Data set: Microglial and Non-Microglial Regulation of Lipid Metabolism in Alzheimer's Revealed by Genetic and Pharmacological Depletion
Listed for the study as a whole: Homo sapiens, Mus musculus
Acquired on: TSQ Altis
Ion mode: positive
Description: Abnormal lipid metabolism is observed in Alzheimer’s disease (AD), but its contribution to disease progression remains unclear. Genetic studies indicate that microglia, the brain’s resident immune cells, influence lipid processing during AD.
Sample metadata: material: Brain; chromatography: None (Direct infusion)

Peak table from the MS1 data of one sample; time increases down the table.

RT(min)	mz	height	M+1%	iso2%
5.91	677.0	4.0e5	-	-
5.91	997.4	3.9e5	-	-
5.93	713.2	6.2e5	-	-
5.93	954.6	4.7e5	-	-
5.93	982.5	4.5e5	-	-
5.93	961.4	4.4e5	-	-
5.93	720.5	4.3e5	-	-
5.94	633.4	5.8e5	-	-
5.94	902.7	4.7e5	-	-
5.94	867.1	4.5e5	-	-
5.94	876.2	4.2e5	-	-
5.94	657.8	4.1e5	-	-
5.94	935.5	3.9e5	-	-
5.95	619.4	6.2e5	-	-
5.95	685.5	5.6e5	-	-
5.95	675.6	5.1e5	-	-
5.95	652.9	4.1e5	-	-
5.95	665.7	3.8e5	-	-
5.97	700.2	6.8e5	-	-
5.97	602.4	5.3e5	-	-
5.97	859.5	5.0e5	-	-
5.97	890.6	5.0e5	-	-
5.97	654.7	4.5e5	-	-
5.97	973.7	3.8e5	-	-
5.98	617.6	4.5e5	-	-
5.98	909.3	4.5e5	-	-
5.98	939.0	4.3e5	75	-
5.99	748.5	8.9e5	-	-
5.99	755.4	6.8e5	-	-
5.99	609.4	5.2e5	-	-
5.99	956.2	4.6e5	-	-
5.99	927.5	4.4e5	-	-
5.99	933.8	4.4e5	-	-
6.01	726.5	7.2e5	64	-
6.01	674.0	4.6e5	-	-
6.01	625.0	4.2e5	-	-
6.01	608.3	4.1e5	-	-
6.01	882.2	4.0e5	-	-
6.01	977.7	3.8e5	-	-
6.02	747.0	5.2e5	-	-
